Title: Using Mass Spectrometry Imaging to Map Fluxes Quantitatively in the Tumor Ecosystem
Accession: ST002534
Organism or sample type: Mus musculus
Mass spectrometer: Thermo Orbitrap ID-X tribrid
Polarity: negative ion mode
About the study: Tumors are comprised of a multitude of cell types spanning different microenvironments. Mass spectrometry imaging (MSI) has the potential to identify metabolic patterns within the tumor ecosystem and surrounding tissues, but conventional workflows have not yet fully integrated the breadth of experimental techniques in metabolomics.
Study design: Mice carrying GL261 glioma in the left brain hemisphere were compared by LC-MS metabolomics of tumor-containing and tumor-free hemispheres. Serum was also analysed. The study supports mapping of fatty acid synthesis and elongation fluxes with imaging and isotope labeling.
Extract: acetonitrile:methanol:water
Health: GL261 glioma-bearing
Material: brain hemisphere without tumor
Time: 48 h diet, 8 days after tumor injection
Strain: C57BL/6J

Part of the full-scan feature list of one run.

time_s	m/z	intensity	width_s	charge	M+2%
223	78.967	6.7e3	13	-	-
223	117.929	6.6e3	11	-	-
223	155.046	3.5e3	22	-	-
223	365.036	3.1e3	18	-	-
223	89.941	2.4e3	20	-	-
223	105.936	2.3e3	20	-	-
223	538.302	2.0e3	24	-	-
223	508.221	1.7e3	33	-	-
225	260.036	8.4e3	27	-	-
225	134.036	6.1e3	40	-	-
225	105.019	6.0e3	7	-	-
225	253.032	4.2e3	31	-	-
225	99.020	3.4e3	42	-	-
225	194.940	2.5e3	26	-	-
225	179.056	1.9e3	47	-	-
227	99.926	1.2e4	51	-	-
227	254.011	9.6e3	24	-	-
227	100.986	5.2e3	18	-	-
227	152.996	5.1e3	7	-	-
227	156.005	3.8e3	11	-	-
227	152.029	3.8e3	7	-	-
227	257.026	2.9e3	20	-	-
229	96.985	4.1e3	9	-	-
229	118.927	1.9e3	37	-	-
231	123.902	1.5e4	15	-	-
231	145.014	1.1e4	24	-	-
231	708.011	5.6e3	13	-	-
231	155.002	5.3e3	27	-	-
231	272.883	4.5e3	24	-	-
231	108.020	3.5e3	7	-	-
231	721.058	2.3e3	11	-	-
231	115.040	1.9e3	11	-	-
231	214.021	1.8e3	7	-	-
233	151.025	1.0e4	15	-	-
233	125.900	6.1e3	9	-	-
233	117.929	5.8e3	20	-	-
233	102.020	4.6e3	13	-	-
233	707.675	3.6e3	17	3	-
233	522.739	2.8e3	29	-	-
234	717.692	1.4e4	15	3	-
234	134.892	5.9e3	17	-	-
234	96.970	5.9e3	33	-	-
234	78.743	4.6e3	15	-	-
234	78.706	4.1e3	15	-	-
234	78.958	3.6e3	29	-	-
234	78.743	3.2e3	15	-	-
234	625.036	3.1e3	18	-	-
234	78.705	2.9e3	15	-	-
234	214.022	2.8e3	11	-	-
234	108.029	2.8e3	13	-	-
234	78.781	2.7e3	15	-	-
234	624.786	2.5e3	20	-	-
234	716.711	2.5e3	17	3	-
234	715.032	2.0e3	17	3	-
234	78.780	1.9e3	11	-	-
234	716.034	1.9e3	13	-	-
234	713.025	1.8e3	11	3	-
234	719.053	1.7e3	15	3	-
236	152.029	2.1e4	15	1	29
236	717.696	1.0e4	9	3	-
236	154.036	8.5e3	11	-	-
236	718.356	7.0e3	13	-	-
236	132.868	5.1e3	7	-	-
236	155.039	2.6e3	18	-	-
236	686.144	2.6e3	15	-	-
236	199.170	2.3e3	15	-	-
236	631.795	2.1e3	13	-	-
238	153.033	1.2e4	15	-	-
238	108.020	7.1e3	15	1	-
238	83.014	3.9e3	24	-	-
238	342.567	3.8e3	9	-	-
238	131.090	3.6e3	6	-	-
238	98.025	3.2e3	13	-	-
238	686.138	2.1e3	13	-	-
240	152.996	2.1e4	15	1	-
240	105.019	1.3e4	20	1	-
240	178.072	6.1e3	11	-	-
240	132.900	5.9e3	9	-	-
240	625.292	3.0e3	18	-	-
242	226.993	3.0e4	20	-	-
242	125.900	8.5e3	9	-	-
242	160.098	2.3e3	13	-	-
244	708.350	3.2e4	11	-	-
244	156.006	1.3e4	20	-	-
244	139.043	8.1e3	7	-	-
244	102.056	4.2e3	93	-	-
244	108.029	3.5e3	11	-	-
244	455.322	3.0e3	15	-	-
244	134.074	2.3e3	9	-	-
244	352.116	1.6e3	13	-	-
246	210.983	1.3e4	11	-	-
246	91.031	1.0e4	45	-	-
246	136.890	6.9e3	9	-	-
246	160.125	3.3e3	13	-	-
246	625.042	2.6e3	24	-	-
246	289.055	2.5e3	9	-	-
246	632.048	2.3e3	24	-	-
246	718.718	1.7e3	18	-	-
246	350.109	1.7e3	13	-	-
247	191.020	3.4e4	16	-	-
